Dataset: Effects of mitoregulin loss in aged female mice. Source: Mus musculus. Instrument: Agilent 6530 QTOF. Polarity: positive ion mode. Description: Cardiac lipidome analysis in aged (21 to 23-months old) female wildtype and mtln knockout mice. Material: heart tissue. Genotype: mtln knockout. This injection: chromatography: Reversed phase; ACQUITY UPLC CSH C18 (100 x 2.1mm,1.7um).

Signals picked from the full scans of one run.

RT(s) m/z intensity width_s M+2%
303 390.335 7.5e3 6 -
303 368.353 6.5e3 5 -
303 822.564 4.8e3 23 -
303 717.689 4.4e3 4 -
303 757.678 3.6e3 4 -
303 427.254 9.2e3 4 21
303 576.418 8.6e3 5 -
303 590.434 8.3e3 5 12
303 467.244 7.3e3 6 21
303 506.340 5.6e3 4 -
303 489.312 5.1e3 6 -
303 462.289 2.2e3 4 -
303 445.265 2.1e3 4 -
303 367.356 1.8e3 5 -
304 307.336 2.3e3 9 -
304 385.368 2.0e3 3 -
305 702.213 4.5e3 4 -
305 476.326 3.6e3 15 -
305 703.214 3.5e3 4 33
305 889.502 2.4e3 7 -
305 562.409 2.2e3 5 -
305 884.545 1.2e4 9 21
305 642.437 4.8e3 4 -
305 546.407 3.6e3 6 -
305 712.511 3.0e3 4 -
307 623.644 3.9e3 3 -
307 422.398 2.8e3 8 -
307 444.382 2.3e3 6 -
307 694.467 1.9e3 4 -
307 113.107 1.7e3 83 -
308 494.493 2.3e3 5 -
308 687.674 2.2e3 5 -
309 437.194 5.8e3 12 -
309 425.446 3.8e3 10 -
310 319.336 1.0e4 5 -
310 321.317 6.7e3 5 -
310 716.692 5.0e3 5 -
311 693.385 4.8e3 5 -
311 1019.020 4.2e3 6 30
311 140.068 3.8e3 6 -
311 343.348 3.8e3 6 -
311 376.299 3.2e3 7 -
312 419.322 1.5e4 9 -
312 767.613 3.8e3 5 -
312 1006.661 3.4e3 4 -
312 384.317 1.7e3 11 -
312 566.442 8.6e3 5 11
312 860.543 6.2e3 5 19
312 302.304 2.2e3 6 -
314 385.330 6.4e3 7 -
314 289.293 2.1e3 99 -
314 330.335 1.8e3 62 -
314 438.197 1.7e3 13 -
315 506.419 3.2e3 30 -
315 584.479 2.0e3 4 -
315 408.312 1.7e3 21 -
316 886.559 2.4e3 6 30
316 578.378 1.7e3 36 -
317 436.414 4.8e3 5 -
317 458.397 3.5e3 5 -
317 736.450 2.6e3 4 -
317 606.473 2.6e3 6 -
317 750.466 2.3e3 4 -
317 666.370 2.1e3 4 -
317 526.367 1.9e3 11 -
317 678.456 1.8e3 5 -
317 743.585 1.8e3 5 -
317 523.518 1.7e3 6 -
318 836.544 1.2e4 6 19
318 441.299 5.2e3 16 -
318 841.501 2.9e3 6 -
318 362.299 2.4e3 12 -
318 520.435 2.0e3 24 -
319 826.540 4.8e3 6 21
319 819.519 2.9e3 7 18
320 321.351 1.7e3 4 -
320 421.363 5.2e3 4 -
320 778.562 3.4e3 5 20
321 694.467 1.6e4 4 14
321 764.546 9.3e3 4 13
321 407.314 2.4e3 9 -
322 481.875 5.4e3 6 -
322 431.308 2.1e3 6 -
322 698.482 2.2e3 5 -
322 795.645 2.0e3 6 -
323 228.197 2.0e3 52 -
323 398.333 1.7e3 6 -
323 420.328 1.7e3 5 -
324 934.641 1.4e4 4 22
324 955.571 8.6e3 5 29
324 939.597 8.5e3 4 -
324 413.267 2.9e3 26 -
326 575.905 3.5e3 7 -
326 686.917 2.6e3 5 -
326 685.919 2.6e3 5 -
326 687.429 2.1e3 6 -
327 812.545 1.9e3 7 -
328 547.518 3.3e3 5 -
329 436.414 5.2e3 5 -
329 458.395 3.8e3 6 -
329 587.513 2.8e3 5 -
329 523.520 2.6e3 5 -
329 537.535 1.9e3 5 -
330 433.363 9.5e3 5 -
330 333.350 1.9e3 6 -
330 541.263 1.3e4 5 25
330 104.134 4.3e3 171 -
330 261.131 4.1e3 40 -
330 536.309 3.2e3 6 -
331 331.161 4.1e3 33 -
331 525.902 3.9e3 5 -
331 526.393 3.6e3 4 -
331 557.237 2.3e3 6 -
331 537.310 1.9e3 9 -
332 670.469 1.6e4 5 14
332 1006.766 1.2e4 6 23
332 740.545 8.2e3 4 16
332 354.302 5.5e3 5 -
332 336.263 4.4e3 5 -
332 505.388 3.5e3 6 -
332 707.594 3.5e3 5 14
332 754.561 3.2e3 5 22
332 675.427 1.8e3 6 -
332 519.279 1.7e3 6 -
332 788.542 4.5e3 7 17
332 771.517 2.1e3 6 -
332 421.330 1.8e3 9 -
333 118.086 2.3e4 60 -
333 303.129 4.7e3 33 -
333 554.442 3.8e3 5 -
333 399.344 1.9e3 10 -
334 211.193 2.2e3 38 -
334 665.138 1.7e3 5 -
335 352.358 4.2e3 5 -
335 350.342 4.2e3 6 -
335 225.132 2.2e3 59 -
335 494.496 2.1e3 5 -
336 852.555 1.5e4 6 21
336 526.369 1.8e3 15 -
337 822.483 2.1e4 5 24
337 186.058 1.2e4 55 -
337 850.592 3.6e3 6 -
337 448.338 3.5e3 9 -
337 895.662 2.3e3 6 -
337 696.484 1.2e4 5 12
337 766.562 5.8e3 5 -
337 225.209 4.0e3 41 -
337 780.574 2.9e3 4 -
339 317.144 7.5e3 33 -
339 239.223 3.1e3 37 -
339 867.630 1.2e4 6 17
339 434.321 7.8e3 5 -
339 217.104 4.9e3 40 -
339 227.205 1.8e3 40 -
341 435.376 2.5e3 5 -
342 795.645 5.8e3 5 15
342 398.328 3.8e3 6 -
343 776.232 3.4e3 5 77
344 850.554 7.1e3 6 -
344 496.473 5.8e3 6 -
344 469.331 3.0e3 24 -
344 625.322 1.8e3 9 25
344 1006.767 1.5e4 5 24
344 187.060 1.8e3 55 -
345 336.262 3.2e3 7 -
345 810.522 1.9e3 4 -
345 534.452 1.7e3 31 -
346 608.464 4.2e3 6 -
347 778.539 3.0e3 9 -
347 712.504 2.4e3 7 25
347 888.519 2.1e4 7 20
347 958.596 9.0e3 8 24
347 838.560 5.4e3 8 18
347 972.612 4.8e3 8 22
347 822.561 3.8e3 6 -
348 726.531 1.0e4 5 22
348 653.442 5.0e3 5 -
348 691.401 2.3e3 6 30
349 675.425 3.9e3 6 14
349 893.474 1.9e3 9 -
351 540.402 2.7e3 22 -
351 378.373 2.4e3 6 -
351 656.508 2.1e3 6 -
352 866.572 1.9e3 26 -
352 526.378 1.7e3 5 -
352 867.574 1.7e3 9 -
352 675.544 9.3e3 6 11
353 786.509 2.1e4 6 -
353 808.507 3.1e3 3 -
353 916.540 3.0e3 6 31
354 900.552 2.2e4 6 18
354 752.551 8.6e3 5 -
354 827.536 5.0e3 6 -
354 724.517 4.4e3 4 -
354 701.438 3.3e3 7 -
354 717.423 2.4e3 6 -
354 796.552 2.2e3 8 25
354 817.556 2.1e3 6 26
354 679.460 2.0e3 5 -
354 738.522 1.8e3 6 -
